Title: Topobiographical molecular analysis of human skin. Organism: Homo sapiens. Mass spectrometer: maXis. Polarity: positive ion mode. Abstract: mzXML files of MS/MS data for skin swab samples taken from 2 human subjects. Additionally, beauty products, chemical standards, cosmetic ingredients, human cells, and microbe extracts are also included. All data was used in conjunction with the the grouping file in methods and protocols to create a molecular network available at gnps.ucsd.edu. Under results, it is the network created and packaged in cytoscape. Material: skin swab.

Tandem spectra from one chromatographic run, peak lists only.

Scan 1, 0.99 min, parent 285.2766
97.099 9
103.073 21
104.073 9
107.086 10
117.090 43
121.103 14
131.103 12
140.114 10
145.121 10
163.147 11
184.111 9
187.173 13
283.267 13
285.277 100

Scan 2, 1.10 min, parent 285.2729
103.074 89
111.114 54
112.085 59
117.090 75
121.102 62
125.096 52
135.118 100
139.108 54
143.110 63
149.133 52
153.129 72
157.120 55
215.198 54
267.004 54

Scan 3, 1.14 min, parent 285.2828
103.072 100
109.101 55
111.077 57
117.089 43
121.096 52
125.097 45
135.114 86
137.130 68
139.113 54
167.143 61
187.170 43
195.177 54
201.181 55
215.194 45

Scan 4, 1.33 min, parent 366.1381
109.098 21
118.062 27
130.073 27
132.079 27
146.057 31
176.078 22
188.069 100
189.067 25
243.091 24
269.107 30
286.280 25
319.012 27
344.095 22
366.137 98

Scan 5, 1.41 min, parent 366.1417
91.055 23
146.052 21
188.070 49
189.074 30
205.092 67
231.163 23
233.083 28
243.090 28
294.199 28
319.158 23
338.143 27
341.996 23
366.138 100

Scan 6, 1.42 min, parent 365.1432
159.069 55
186.048 53
188.072 79
205.092 100
206.089 55
207.051 58
304.248 50
320.153 58
323.870 58
340.015 47
345.313 55

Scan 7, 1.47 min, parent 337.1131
121.102 51
125.133 51
181.084 100
182.080 54
195.069 54
206.093 59
231.093 68
273.032 68
284.051 51
319.012 54
335.225 59

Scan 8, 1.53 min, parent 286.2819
103.075 12
129.129 9
137.137 11
156.015 9
173.158 9
184.166 8
205.197 9
215.199 12
229.121 16
242.225 11
243.227 13
263.078 9
265.254 9
286.280 100

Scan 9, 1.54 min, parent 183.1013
97.968 10
113.962 8
116.971 5
125.977 5
126.999 5
139.978 5
142.962 6
163.109 5
165.088 16
167.071 5
167.105 6
174.975 5
181.083 10
183.097 100

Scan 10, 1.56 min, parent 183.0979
97.968 12
99.965 7
107.082 6
113.962 10
138.049 6
139.093 7
140.046 7
141.958 12
149.042 7
159.966 15
163.150 6
165.091 6
181.079 9
183.097 100

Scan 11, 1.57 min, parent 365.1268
154.905 57
156.077 54
168.073 65
183.096 59
229.094 54
243.099 100
285.272 51
363.169 41

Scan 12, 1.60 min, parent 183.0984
117.979 14
120.033 10
127.037 8
131.973 8
132.951 9
140.030 9
153.050 9
154.064 9
165.091 16
170.055 9
172.091 9
181.082 27
181.119 16
183.098 100

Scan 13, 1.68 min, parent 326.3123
95.082 9
112.115 5
123.115 6
139.110 7
153.126 5
155.179 7
165.160 7
219.206 5
267.271 5
285.277 100
286.280 26
287.286 5
303.288 18
304.294 9

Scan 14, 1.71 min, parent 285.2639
101.061 77
103.075 95
111.115 48
117.089 50
125.096 100
131.102 50
150.129 55
159.135 50
173.149 56
177.161 66
191.182 55
216.201 60
229.213 100
247.242 58

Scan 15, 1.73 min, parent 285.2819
101.059 9
103.073 14
109.100 15
117.091 10
125.096 13
131.105 10
139.108 14
145.121 12
159.133 10
187.168 9
191.173 12
215.197 9
229.211 11
285.278 100

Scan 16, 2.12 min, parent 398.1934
110.071 17
120.079 11
130.064 8
150.056 9
171.096 18
224.105 9
253.037 9
253.104 8
279.097 9
291.036 8
292.140 9
297.029 8
352.190 14
398.189 100

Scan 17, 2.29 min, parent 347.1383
95.011 5
110.034 14
125.058 16
134.087 5
139.038 14
153.054 13
154.060 20
170.055 7
185.080 100
186.081 5
211.075 6
253.084 8
311.129 6
328.202 7

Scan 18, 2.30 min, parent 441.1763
133.102 7
147.078 8
159.115 10
227.088 7
229.073 8
238.140 7
242.997 8
245.155 8
260.152 9
303.087 8
337.409 9
434.719 10
436.217 9
441.172 100

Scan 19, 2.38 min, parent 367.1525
93.040 8
94.056 8
99.061 9
105.067 9
110.072 8
139.052 8
155.078 9
164.091 9
171.099 9
222.082 12
323.158 9
325.153 8
365.135 100
367.147 36

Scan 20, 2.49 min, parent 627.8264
120.089 9
129.102 11
195.116 8
244.131 11
283.150 15
352.164 9
365.139 19
366.191 9
383.200 11
447.252 8
480.225 18
503.801 9
577.266 9
627.820 100

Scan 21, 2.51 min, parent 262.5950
115.056 20
122.065 21
133.061 39
135.086 21
135.119 21
142.082 22
149.057 35
159.113 38
175.074 27
193.085 45
209.150 28
233.071 21
247.134 24
251.082 100

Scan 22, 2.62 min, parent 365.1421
95.055 34
136.077 42
150.072 34
164.080 36
198.085 36
234.120 100
240.098 39
248.137 34
274.011 34
323.166 42
333.131 45
345.143 37
347.255 41
363.192 52

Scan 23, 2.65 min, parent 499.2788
125.059 8
133.084 23
137.058 23
155.070 10
173.078 12
195.122 11
199.095 12
209.159 8
261.134 21
271.091 10
297.120 12
305.160 10
397.866 8
499.275 100

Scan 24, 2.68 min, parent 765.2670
137.069 9
169.855 8
179.069 9
204.067 8
207.149 8
265.102 14
323.116 8
404.736 8
409.188 9
472.148 8
569.911 8
659.623 10
763.117 8
765.257 100

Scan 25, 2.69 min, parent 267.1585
115.053 5
128.061 6
129.069 6
141.069 4
145.063 3
155.058 3
159.080 3
187.073 11
219.100 5
237.110 3
249.111 100
250.114 20
265.142 10
267.156 55

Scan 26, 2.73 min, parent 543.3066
133.084 23
155.069 17
167.068 15
181.048 12
243.123 14
262.124 11
301.170 10
331.175 10
343.106 10
455.248 14
457.247 11
525.298 11
541.283 10
543.301 100

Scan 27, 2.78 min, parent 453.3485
114.091 43
117.063 25
141.045 25
181.048 100
191.074 23
199.056 31
209.080 28
225.073 36
227.090 67
267.153 41
313.078 23
325.094 34
373.044 24
435.341 34

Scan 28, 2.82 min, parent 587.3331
99.042 8
133.085 27
155.069 10
177.111 20
197.081 10
199.092 7
221.135 14
239.150 12
287.148 12
305.158 14
349.180 9
367.194 8
393.206 8
587.325 100

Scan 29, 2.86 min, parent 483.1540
137.059 13
140.046 11
151.038 31
153.053 14
181.048 100
191.071 8
199.060 15
207.066 11
222.984 8
231.065 28
249.074 9
313.090 15
325.087 15
343.100 14

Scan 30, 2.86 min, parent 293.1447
133.082 7
147.044 7
151.036 7
161.064 7
166.085 7
170.089 7
213.129 6
262.051 7
274.168 15
275.102 7
277.132 7
285.161 7
291.131 13
293.142 100

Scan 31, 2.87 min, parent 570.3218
140.034 6
161.059 9
193.072 7
197.098 7
219.041 7
219.105 12
237.111 7
239.076 11
302.119 7
311.160 8
361.163 36
362.164 12
491.952 8
570.317 100

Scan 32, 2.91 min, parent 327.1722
107.069 15
133.084 7
151.100 4
163.132 100
164.135 11
173.085 5
230.111 5
267.269 17
285.278 36
286.038 6
286.281 5
303.292 6
325.175 6
327.177 6

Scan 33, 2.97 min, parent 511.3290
133.083 5
153.069 5
167.071 5
181.049 19
227.058 5
267.155 100
268.159 30
269.156 7
285.127 5
327.138 5
332.138 5
343.102 5
346.111 5
509.259 17

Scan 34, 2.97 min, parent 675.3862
99.044 10
133.085 22
155.067 7
177.111 8
221.138 10
239.146 8
253.082 9
283.172 8
305.156 10
393.211 7
411.216 7
437.237 20
525.292 8
675.382 100

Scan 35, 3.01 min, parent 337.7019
133.082 10
144.073 19
166.091 10
177.113 8
188.104 20
210.114 22
254.142 9
276.155 10
298.167 8
318.194 29
318.693 14
319.197 9
329.186 100
329.687 32

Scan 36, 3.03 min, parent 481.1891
137.060 100
138.063 20
161.056 12
194.071 17
205.056 13
265.084 16
285.114 35
297.110 43
315.120 14
421.165 48
422.159 13
433.160 26
451.172 12
479.245 12

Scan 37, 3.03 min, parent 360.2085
133.085 41
155.071 15
163.074 38
164.075 17
177.111 34
181.083 20
195.120 18
219.122 45
241.133 33
261.135 14
263.146 19
305.159 17
343.160 16
360.206 100

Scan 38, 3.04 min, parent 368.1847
111.044 35
133.084 52
144.076 23
148.050 19
175.094 32
195.118 29
197.109 26
208.098 19
217.103 22
218.130 25
219.119 28
236.138 100
285.164 18
366.137 31

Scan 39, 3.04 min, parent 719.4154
111.046 9
133.086 13
155.067 12
177.113 20
199.097 12
211.027 8
221.132 9
265.166 8
305.160 9
331.168 9
481.264 11
600.197 10
676.388 11
719.405 100

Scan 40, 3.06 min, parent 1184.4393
235.093 3
440.149 5
441.148 11
603.203 100
604.207 36
605.214 16
1184.428 4

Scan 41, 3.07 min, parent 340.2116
124.080 11
133.084 100
146.092 10
155.098 37
163.073 20
168.102 12
177.111 94
199.124 72
221.138 58
243.150 34
265.163 11
318.191 12
338.104 14
340.207 80

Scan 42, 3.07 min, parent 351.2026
133.085 40
155.096 16
166.089 49
177.111 27
188.103 29
199.124 25
210.116 21
221.137 30
340.207 100
340.710 35
348.723 15
349.181 16
349.216 14
351.199 56

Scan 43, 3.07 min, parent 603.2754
171.030 4
191.038 4
209.048 27
211.050 4
227.056 54
228.062 6
245.069 46
246.071 10
263.077 21
264.082 5
415.162 100
416.165 30
417.168 7
433.170 10

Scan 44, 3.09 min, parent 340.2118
102.065 15
105.033 17
133.084 79
155.094 60
163.074 46
175.096 14
177.112 85
199.124 38
221.137 38
239.149 13
243.150 57
296.180 15
338.106 30
340.207 100

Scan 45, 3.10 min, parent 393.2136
133.085 41
177.111 22
230.113 11
241.133 11
252.126 15
263.149 14
296.151 11
349.183 12
382.218 72
382.721 38
383.222 17
390.732 19
391.232 16
393.210 100

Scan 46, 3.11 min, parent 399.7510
133.085 20
252.125 10
347.166 7
349.185 13
382.219 50
382.721 21
383.223 9
390.732 49
391.193 8
391.233 31
391.734 8
393.209 100
393.711 27
394.215 15

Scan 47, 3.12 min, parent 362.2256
105.034 15
133.085 100
155.098 60
163.074 49
177.110 97
199.124 72
219.121 13
221.138 60
222.137 14
243.148 51
265.159 17
283.171 12
309.192 26
340.207 15

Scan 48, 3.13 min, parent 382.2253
133.086 11
177.113 7
188.100 7
210.115 12
221.138 7
285.161 8
351.202 8
362.724 12
370.727 8
371.236 14
373.214 100
373.714 41
374.214 10
382.220 28

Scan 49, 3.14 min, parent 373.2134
133.085 52
166.088 25
177.111 39
199.125 32
210.116 31
221.136 35
232.126 29
254.143 28
362.221 100
362.723 66
363.221 24
370.736 57
371.239 32
373.212 94

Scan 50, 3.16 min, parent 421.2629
133.084 12
263.145 7
285.161 6
318.165 7
393.203 6
404.232 32
404.735 19
405.236 6
412.745 68
413.246 27
413.746 9
415.223 100
415.725 34
421.258 23

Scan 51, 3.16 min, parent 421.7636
99.044 6
133.085 15
293.680 5
391.192 6
393.206 6
404.232 29
404.734 16
412.744 54
413.246 25
413.746 11
415.223 100
415.725 37
416.223 10
421.764 6

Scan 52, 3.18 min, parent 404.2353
133.084 83
177.113 88
188.102 26
219.120 35
261.131 22
263.149 28
285.158 29
307.177 57
392.743 30
393.211 24
393.247 43
393.710 31
395.227 100
395.727 67

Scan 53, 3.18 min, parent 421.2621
111.044 16
133.085 13
177.111 18
251.128 15
305.155 11
391.186 15
404.228 37
404.734 11
412.744 84
413.245 39
413.750 18
415.223 100
415.726 37
419.222 11

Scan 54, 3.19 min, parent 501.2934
177.112 4
241.110 4
283.144 5
296.954 4
321.171 5
337.108 6
423.135 4
452.278 4
457.161 6
479.768 4
485.312 4
490.266 12
499.192 100
499.281 7

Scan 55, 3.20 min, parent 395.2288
133.084 37
166.094 31
177.110 37
188.100 35
199.125 30
210.111 22
221.138 47
232.130 41
254.142 33
384.231 100
384.734 85
392.751 39
393.243 37
395.225 95

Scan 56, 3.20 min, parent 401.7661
133.084 22
177.112 10
188.106 9
232.128 12
254.138 10
384.236 39
384.739 17
392.749 58
393.210 11
393.248 25
393.749 26
395.226 100
395.726 56
396.225 11

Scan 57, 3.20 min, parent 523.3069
133.085 11
221.130 12
239.147 18
243.120 10
332.228 10
382.215 11
448.248 15
479.268 11
501.290 11
506.267 11
520.258 11
521.251 12
521.292 18
523.303 100

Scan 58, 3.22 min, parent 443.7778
111.045 8
133.086 14
274.141 9
287.148 7
393.207 8
426.247 17
426.745 19
427.254 8
434.758 63
435.261 27
435.764 9
437.236 100
437.736 37
438.237 13

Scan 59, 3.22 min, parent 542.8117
382.224 15
393.211 22
481.262 14
521.278 18
523.303 19
524.312 15
531.814 54
532.314 36
532.814 15
534.296 90
534.796 51
540.326 39
540.832 30
542.805 100

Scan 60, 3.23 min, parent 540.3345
107.070 17
137.058 20
181.048 20
337.102 19
349.174 21
437.238 19
523.296 17
523.799 39
531.815 47
532.316 30
532.809 26
534.292 100
534.796 55
535.298 20

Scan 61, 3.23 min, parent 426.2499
133.084 39
177.111 27
218.099 16
221.143 16
263.145 32
285.155 23
406.241 18
406.747 15
414.757 22
415.260 25
417.239 100
417.739 47
418.239 19
426.244 69

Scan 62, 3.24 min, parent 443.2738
233.077 100
234.081 16
426.245 6
426.749 4
434.758 10
435.258 6
435.759 5
437.238 9
437.741 6
441.147 3

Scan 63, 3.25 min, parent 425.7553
133.085 31
210.116 19
221.140 16
406.245 34
406.746 27
414.759 58
415.262 41
415.763 26
417.239 100
417.740 73
418.238 18
418.747 15
423.275 20
425.751 66

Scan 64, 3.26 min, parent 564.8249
133.085 24
181.048 19
305.159 10
343.102 12
545.315 11
545.819 13
553.832 46
554.337 33
556.307 42
556.810 27
557.313 13
562.343 27
562.842 30
564.820 100

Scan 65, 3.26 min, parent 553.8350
133.086 19
179.067 24
239.151 18
242.086 15
261.124 18
313.109 22
495.203 19
522.350 16
545.312 61
545.831 25
546.323 19
551.168 18
551.910 15
553.827 100

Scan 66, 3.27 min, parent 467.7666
133.085 17
177.110 9
437.234 6
448.256 12
448.758 7
456.771 52
457.274 34
457.775 17
459.248 81
459.750 32
460.250 13
465.283 30
465.785 19
467.763 100

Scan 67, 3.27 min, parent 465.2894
133.084 16
340.182 10
375.196 12
420.228 8
437.231 10
448.256 23
448.761 9
456.770 94
457.273 41
457.772 14
459.248 100
459.748 39
460.251 11
465.282 72

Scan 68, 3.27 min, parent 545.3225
133.086 13
177.105 14
181.049 63
221.136 15
233.078 29
239.147 20
241.146 12
325.089 13
337.101 69
338.104 22
534.798 16
542.804 24
543.295 25
545.315 100

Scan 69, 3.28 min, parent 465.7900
121.027 13
133.085 19
177.110 8
221.141 9
391.191 9
393.209 14
448.255 29
448.753 8
456.769 91
457.271 36
457.775 8
459.246 100
459.751 41
460.254 14

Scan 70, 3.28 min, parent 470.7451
133.086 18
177.109 14
233.078 21
252.124 22
261.104 15
437.235 14
459.248 64
459.748 62
460.253 38
464.275 15
467.762 100
468.261 57
468.761 33
470.741 100

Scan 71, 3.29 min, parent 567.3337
133.087 6
134.088 3
177.110 6
239.148 5
404.232 3
426.247 4
523.313 3
545.822 4
556.310 7
556.808 9
564.817 11
565.323 9
565.822 8
567.329 100

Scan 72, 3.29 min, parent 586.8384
133.084 11
261.131 8
393.208 9
437.238 9
567.330 13
575.841 42
576.343 28
576.840 15
578.321 77
578.819 45
579.325 10
584.354 58
584.855 21
586.831 100

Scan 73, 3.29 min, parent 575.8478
113.059 7
133.083 19
151.036 9
177.117 6
200.103 7
305.154 9
365.135 26
393.202 12
437.228 13
459.748 13
567.331 45
567.829 31
568.330 10
575.842 100

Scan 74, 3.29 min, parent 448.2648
133.084 22
177.111 23
178.115 13
210.115 11
254.139 16
276.149 24
436.773 33
437.273 41
439.252 100
439.751 48
440.252 15
440.755 14
445.289 12
448.264 52

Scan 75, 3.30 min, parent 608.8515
133.087 17
177.114 20
349.185 16
393.208 18
586.290 21
589.349 18
595.771 20
597.860 45
598.359 37
600.332 56
600.834 28
606.365 51
606.869 19
608.848 100

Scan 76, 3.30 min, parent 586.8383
133.083 9
349.179 9
393.205 7
437.236 8
481.264 7
567.327 10
575.841 21
576.343 17
578.319 40
578.824 21
579.321 9
584.356 36
584.857 22
586.833 100

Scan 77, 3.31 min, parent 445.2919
133.088 10
177.109 19
218.100 9
254.142 14
276.153 11
428.255 16
428.762 21
436.772 100
437.272 23
439.252 89
439.751 29
440.258 16
443.735 9
445.286 67

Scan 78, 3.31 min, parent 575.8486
133.086 28
177.112 17
238.806 13
261.134 13
287.152 25
365.136 30
393.203 12
481.259 15
530.904 12
567.326 32
567.825 14
568.332 15
573.067 12
575.841 100

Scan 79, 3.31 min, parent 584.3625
133.083 17
267.121 15
349.177 15
393.207 24
437.236 14
481.258 14
567.334 18
575.844 47
576.343 44
576.841 19
578.320 54
578.826 28
579.316 19
584.356 100

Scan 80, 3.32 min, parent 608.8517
133.085 20
261.128 12
305.155 14
393.209 12
589.343 9
597.854 32
598.356 18
598.862 14
600.333 41
600.833 30
601.335 12
606.368 35
606.873 55
608.846 100

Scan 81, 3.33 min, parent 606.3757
133.086 16
199.097 10
217.105 8
283.176 8
305.159 12
349.181 16
437.234 15
589.342 9
597.855 50
598.352 29
598.859 22
600.333 66
600.840 37
606.370 100

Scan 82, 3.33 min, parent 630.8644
111.044 17
113.061 18
133.083 19
261.131 15
481.261 25
608.315 17
611.360 16
619.865 31
620.364 34
622.342 15
622.847 21
628.379 61
628.878 54
630.856 100

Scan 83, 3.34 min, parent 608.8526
133.085 7
261.127 8
393.206 11
437.236 5
589.844 6
597.851 25
598.352 18
598.861 10
600.333 27
600.834 22
601.339 7
606.370 34
606.868 25
608.844 100

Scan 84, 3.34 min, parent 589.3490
111.045 4
133.085 23
177.110 4
221.134 4
243.119 4
287.148 4
327.198 4
546.318 4
567.337 5
578.325 4
586.299 6
586.823 9
587.332 6
589.342 100

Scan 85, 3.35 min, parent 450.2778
102.064 14
133.084 37
155.098 14
177.112 24
178.110 14
199.125 44
221.137 38
243.151 25
265.160 25
287.174 19
309.191 14
428.763 16
448.760 14
450.272 100

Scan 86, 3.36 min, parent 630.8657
133.085 9
155.070 5
239.147 5
437.232 11
611.347 5
619.868 22
620.368 8
621.372 8
622.349 33
622.847 19
623.347 8
628.384 33
628.885 30
630.860 100

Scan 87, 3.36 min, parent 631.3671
133.085 12
177.108 9
437.234 11
481.255 8
525.282 11
619.867 22
620.367 22
622.348 43
622.853 19
623.349 11
628.383 56
628.887 36
629.383 25
631.359 100

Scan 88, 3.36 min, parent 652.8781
123.082 12
133.086 13
177.115 19
337.102 28
437.239 12
481.258 13
641.885 15
642.387 17
642.883 16
644.356 45
644.863 17
650.391 53
650.892 58
652.873 100

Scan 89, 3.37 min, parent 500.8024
133.086 18
167.068 13
293.679 12
307.174 13
315.688 13
349.181 14
359.717 14
393.226 11
419.227 12
492.282 68
492.787 16
493.285 14
499.152 14
500.796 100

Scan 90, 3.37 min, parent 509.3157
133.086 14
209.159 9
221.138 10
245.167 9
253.141 11
261.125 10
437.239 11
492.284 14
500.798 53
501.294 53
501.794 11
503.271 67
503.771 38
509.310 100

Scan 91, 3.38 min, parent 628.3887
133.085 41
177.108 14
305.158 13
349.183 16
393.206 12
437.231 34
481.253 16
611.352 20
619.868 62
620.367 27
620.871 17
622.343 41
622.845 42
628.383 100
